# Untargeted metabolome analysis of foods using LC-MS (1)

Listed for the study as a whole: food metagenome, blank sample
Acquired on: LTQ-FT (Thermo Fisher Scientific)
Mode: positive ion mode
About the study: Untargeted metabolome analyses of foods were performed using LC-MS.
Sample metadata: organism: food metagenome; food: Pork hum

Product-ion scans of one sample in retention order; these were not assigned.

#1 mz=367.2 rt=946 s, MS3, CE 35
# Low
206.1
# High
205.1

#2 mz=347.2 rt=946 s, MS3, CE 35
# Mid
128.6 283.0
# High
185.1

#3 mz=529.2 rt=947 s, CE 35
# Low
205.0
# Mid
368.3
# High
347.1 367.2

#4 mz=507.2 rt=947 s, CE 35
# Mid
164.5 265.2 360.3 401.1 409.0 415.3 417.2 461.2 471.1 477.3 477.9
# High
183.0 325.1 344.9

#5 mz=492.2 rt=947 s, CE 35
# Low
183.1 310.0 320.2 324.8 387.2
# Mid
330.1 367.4 426.1 466.8 474.3 482.9
# High
148.0

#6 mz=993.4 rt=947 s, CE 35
# High
384.2 531.2 648.9

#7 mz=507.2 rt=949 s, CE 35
# Mid
481.1
# High
183.0 344.8 359.4

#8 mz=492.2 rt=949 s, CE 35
# Low
232.6 249.2 322.0 330.4 367.2 394.2 443.7
# Mid
277.3 296.1 329.7 412.3 442.7 483.2
# High
148.0

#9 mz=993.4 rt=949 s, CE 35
# High
319.4 529.1 647.7

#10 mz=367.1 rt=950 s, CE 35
# Low
350.1
# High
205.0 206.0

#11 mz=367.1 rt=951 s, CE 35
# High
205.0

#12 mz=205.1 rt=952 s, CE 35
# Low
102.0 145.1
# Mid
133.6 177.2 188.0 192.9
# High
187.1

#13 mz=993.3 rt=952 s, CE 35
# Mid
974.7
# High
382.3 724.2 886.7

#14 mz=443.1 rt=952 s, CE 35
# Low
261.0 330.6 331.3 338.8 362.1 385.1 397.1
# Mid
183.0 281.1 369.3 425.2
# High
344.9 367.2 383.1

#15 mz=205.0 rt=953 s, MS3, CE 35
# High
122.8

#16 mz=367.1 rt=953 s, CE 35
# High
205.1

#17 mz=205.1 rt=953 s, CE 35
# Low
133.0
# Mid
101.9 146.1 188.1
# High
177.1 187.0

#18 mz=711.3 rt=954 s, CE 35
# High
367.3 431.9 467.4

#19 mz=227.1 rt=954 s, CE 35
# Low
110.0 137.8 156.0 180.0
# Mid
114.0
# High
209.1 210.0

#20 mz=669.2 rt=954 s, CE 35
# High
324.5 325.2 329.9 346.0 367.2 420.0 486.7 493.3 500.3 506.5 507.2 517.9 571.2 651.6

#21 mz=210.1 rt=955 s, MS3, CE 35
# Low
137.9
# Mid
110.0
# High
164.1 192.0

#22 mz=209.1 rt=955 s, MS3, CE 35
# Low
109.9 152.0
# Mid
181.1 192.0
# High
180.0

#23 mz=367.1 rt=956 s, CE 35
# High
205.0

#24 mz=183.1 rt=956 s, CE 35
# Mid
128.9
# High
146.9 165.0

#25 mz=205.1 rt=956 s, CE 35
# Low
61.2
# Mid
102.1 108.9 129.9 145.7 188.2
# High
84.7 177.0 184.1 187.0

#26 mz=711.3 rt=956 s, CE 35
# Low
497.4 694.4 695.6
# Mid
640.5 693.6
# High
367.3 368.2

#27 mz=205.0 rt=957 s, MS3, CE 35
# High
107.2

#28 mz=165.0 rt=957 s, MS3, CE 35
# High
129.0 147.0

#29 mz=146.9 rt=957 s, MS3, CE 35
# Low
70.9 83.0 100.7
# Mid
111.0
# High
68.9 129.0

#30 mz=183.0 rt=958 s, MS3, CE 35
# High
146.9 165.0

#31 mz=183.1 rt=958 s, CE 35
# Mid
129.0
# High
146.9 164.9

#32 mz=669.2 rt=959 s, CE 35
# Mid
404.2 420.2 451.1 493.2 507.0 518.2 611.2 615.1
# High
325.0 345.0 374.9 392.1 571.2 619.8

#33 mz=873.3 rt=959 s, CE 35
# Low
505.8 854.7
# Mid
352.7 367.4 387.9 526.5 727.8 811.8 817.3
# High
529.3 726.5 800.1

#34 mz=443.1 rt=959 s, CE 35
# Low
242.8 406.9 434.1
# Mid
260.9 369.0 385.2 397.1 405.1 409.2 425.3
# High
183.0 344.9 367.3 383.1

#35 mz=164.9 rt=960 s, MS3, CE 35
# Mid
128.9
# High
146.9

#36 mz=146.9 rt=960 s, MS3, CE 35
# Low
103.1
# Mid
111.0
# High
68.9 129.1

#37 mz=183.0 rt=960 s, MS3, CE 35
# Low
119.9 129.0
# High
146.9 165.0

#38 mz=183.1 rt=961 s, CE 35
# Low
129.0
# High
146.9 165.0

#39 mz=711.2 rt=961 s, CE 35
# Low
597.0
# High
367.1

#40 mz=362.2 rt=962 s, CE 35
# Low
250.8 276.1
# Mid
133.0 182.9 212.9 215.2 229.0 262.3 264.3 281.1 326.2 352.8
# High
344.1 344.9

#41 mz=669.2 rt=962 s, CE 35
# Mid
652.4
# High
323.9 325.0 330.3 486.8 500.2 506.8 517.9 559.0 571.2 579.3 604.3 631.1 632.3

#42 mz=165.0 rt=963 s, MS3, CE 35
# Mid
128.9
# High
147.0

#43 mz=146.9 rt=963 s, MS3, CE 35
# Low
85.0 111.1
# Mid
128.9
# High
68.9

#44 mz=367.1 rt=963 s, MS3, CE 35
# Mid
252.0
# High
205.2

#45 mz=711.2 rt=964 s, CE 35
# High
367.2

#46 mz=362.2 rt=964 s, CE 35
# Low
149.9 187.2 214.1 229.1 251.0 264.1 270.8 302.6 352.7
# Mid
215.1 281.0 327.0
# High
343.9 344.8

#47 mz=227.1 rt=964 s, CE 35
# Low
110.0 137.9 156.1 180.0
# Mid
114.0
# High
209.1 210.0

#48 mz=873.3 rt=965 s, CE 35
# Mid
378.2 849.3
# High
366.0 529.1 695.0

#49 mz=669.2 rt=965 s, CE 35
# Mid
307.2 325.2 388.2 507.2 571.2
# High
332.2 426.2 432.1 486.4 487.1 518.0 628.5 651.3

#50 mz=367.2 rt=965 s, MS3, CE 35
# Mid
211.2
# High
187.1 205.0

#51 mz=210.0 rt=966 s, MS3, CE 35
# Low
137.8
# High
109.9 164.0 192.0

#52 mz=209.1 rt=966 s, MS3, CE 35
# Low
152.2 154.0
# Mid
181.0 191.8
# High
180.0

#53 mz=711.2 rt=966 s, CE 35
# High
367.3

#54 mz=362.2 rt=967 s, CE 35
# Low
187.2 214.9 245.1 288.0 327.1 353.2
# Mid
183.0 229.0 264.2 344.2
# High
344.8

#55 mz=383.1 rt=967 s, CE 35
# Mid
237.2 269.2 365.6
# High
187.1 225.1 291.1 293.0 303.3 321.2 323.2 335.0 347.0 364.3 365.0

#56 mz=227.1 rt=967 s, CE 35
# Low
109.9 137.9 156.1
# Mid
113.9 180.1
# High
209.1 210.1

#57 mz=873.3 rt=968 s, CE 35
# High
529.5 587.9 652.5 775.4

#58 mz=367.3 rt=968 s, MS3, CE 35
# High
205.0

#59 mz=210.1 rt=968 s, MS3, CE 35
# Mid
110.0
# High
164.1 192.0

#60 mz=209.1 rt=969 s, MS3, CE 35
# Low
154.1 161.0 192.1
# Mid
109.9 181.1
# High
180.0
